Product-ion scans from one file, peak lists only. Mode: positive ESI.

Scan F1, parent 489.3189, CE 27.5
strong (>30%): 489.3154
weak (<5%): 67.0542 79.0541 81.0696 89.0593 93.0697 105.0698 107.0853 136.0616 423.1629

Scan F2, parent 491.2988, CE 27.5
strong (>30%): 491.2987
weak (<5%): 70.0652

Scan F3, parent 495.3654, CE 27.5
strong (>30%): 495.3648
weak (<5%): 55.0544 57.0700 67.0542 69.0698 89.0595 95.0852 107.0857 183.0994 239.1264

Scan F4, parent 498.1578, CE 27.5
strong (>30%): 156.0419
medium (5-30%): 130.0625
weak (<5%): 74.0962

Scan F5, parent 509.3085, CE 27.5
strong (>30%): 509.3078
weak (<5%): 67.0543 92.1028 93.0693 95.0857 160.9931 175.9466 243.1425

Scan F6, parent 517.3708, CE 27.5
strong (>30%): 517.3701
weak (<5%): 57.0700 70.0012 81.0702 104.1068 169.9380 225.2110

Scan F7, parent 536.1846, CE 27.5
strong (>30%): 136.0616
medium (5-30%): 268.1035

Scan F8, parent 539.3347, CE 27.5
strong (>30%): 539.3309
medium (5-30%): 57.0700 69.0698 81.0697 89.0595 95.0851 115.9038 225.9566 297.9250 521.3908

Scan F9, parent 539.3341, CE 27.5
strong (>30%): 539.3301
medium (5-30%): 87.0440 89.0596 303.8595

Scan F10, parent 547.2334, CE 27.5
strong (>30%): 172.9519 190.9624 228.9779 337.2042 473.1968
medium (5-30%): 56.9650 154.9413 210.9665 246.9889 455.1840

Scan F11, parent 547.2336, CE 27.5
strong (>30%): 172.9520 190.9626 228.9780 337.2044 473.1968
medium (5-30%): 56.9650 154.9413 246.9885 455.1848 547.2341

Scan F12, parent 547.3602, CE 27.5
strong (>30%): 547.3591
medium (5-30%): 95.0852
weak (<5%): 67.0542 81.0697 109.1013 119.0856 218.2271 438.0419 540.7959

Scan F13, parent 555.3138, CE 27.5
strong (>30%): 555.3129
weak (<5%): 61.8993 95.0491 393.2605

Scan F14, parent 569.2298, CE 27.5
strong (>30%): 569.2295
weak (<5%): 95.0854 503.9546 538.9205

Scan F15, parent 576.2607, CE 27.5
strong (>30%): 172.9520 190.9625 228.9780 473.1968
medium (5-30%): 154.9414 210.9675 215.9940 319.1936 337.2041 455.1849

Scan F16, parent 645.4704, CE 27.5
strong (>30%): 645.4655
medium (5-30%): 81.0697 89.0598 92.1094
weak (<5%): 57.0701 67.0544 69.0696 91.0543 95.0852 337.2344

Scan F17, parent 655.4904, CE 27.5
strong (>30%): 655.4897
weak (<5%): 92.1018 95.0848 101.0144 402.3944

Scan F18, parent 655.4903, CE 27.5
strong (>30%): 655.4897
weak (<5%): 110.8485 204.1357 525.5463

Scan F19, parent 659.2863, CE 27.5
strong (>30%): 659.2862
weak (<5%): 80.9476 81.0696 89.0597 133.0861 294.0090 397.7558 557.1287

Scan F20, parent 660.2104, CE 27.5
strong (>30%): 156.0418
medium (5-30%): 130.0627
weak (<5%): 74.0963

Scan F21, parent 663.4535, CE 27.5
strong (>30%): 57.0702 327.0776 383.1400 439.2026 495.2648 551.3276 607.3908
medium (5-30%): 147.1169 251.0460 663.4537

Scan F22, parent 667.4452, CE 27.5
strong (>30%): 241.1105 259.1212 353.1992 371.2097 667.4448
medium (5-30%): 56.9650 205.0743 335.1889 389.2201
weak (<5%): 394.2267

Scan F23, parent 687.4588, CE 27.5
strong (>30%): 687.4590
medium (5-30%): 69.0698 81.0697 93.0697 107.8696 270.1804 300.0832 426.1468 460.1673 592.8867

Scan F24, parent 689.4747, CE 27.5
strong (>30%): 689.4738
weak (<5%): 67.0543 81.0698 89.0594 92.1019 93.0701 107.0855 289.2177 663.8101

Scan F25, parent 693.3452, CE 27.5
strong (>30%): 693.3442
weak (<5%): 67.0541 81.0700 92.1083 113.8680 172.9526 188.8887 202.1608 249.7708 345.0211

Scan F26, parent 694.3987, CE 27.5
strong (>30%): 74.0963

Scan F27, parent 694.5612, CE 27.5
strong (>30%): 57.0700 57.9682 67.0544 74.0965 93.0696 95.0851 220.2267

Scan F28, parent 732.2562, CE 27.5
strong (>30%): 136.0616
medium (5-30%): 268.1035

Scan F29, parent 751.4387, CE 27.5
strong (>30%): 437.1927
weak (<5%): 438.1958

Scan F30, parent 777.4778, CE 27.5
strong (>30%): 283.1321 717.4572
medium (5-30%): 301.1430 309.1116 381.2529 425.2426 491.2891 517.2680 633.3988 718.4595

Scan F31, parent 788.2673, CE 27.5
strong (>30%): 152.0564
medium (5-30%): 153.0405 284.0982

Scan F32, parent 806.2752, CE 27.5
strong (>30%): 136.0616
medium (5-30%): 298.0963

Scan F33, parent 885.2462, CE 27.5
strong (>30%): 543.1315
medium (5-30%): 118.0860 381.0792 544.1345

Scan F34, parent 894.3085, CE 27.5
strong (>30%): 136.0616
medium (5-30%): 268.1034

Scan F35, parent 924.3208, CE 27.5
strong (>30%): 136.0617
medium (5-30%): 268.1036

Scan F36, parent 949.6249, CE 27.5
strong (>30%): 86.0963 184.0730
medium (5-30%): 124.9996 496.3388

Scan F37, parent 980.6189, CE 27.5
strong (>30%): 86.0963 184.0731
medium (5-30%): 124.9996 496.3390

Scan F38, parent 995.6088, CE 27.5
strong (>30%): 86.0963 184.0731
medium (5-30%): 124.9996 518.3235
weak (<5%): 98.9840

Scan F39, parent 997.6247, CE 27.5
strong (>30%): 86.0963 184.0731
medium (5-30%): 124.9996 520.3389

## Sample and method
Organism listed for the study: Triticum aestivum
MS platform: Q Exactive
Data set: Reference metabolome of Triticum aestivum, several tissues, redundant spectra removed
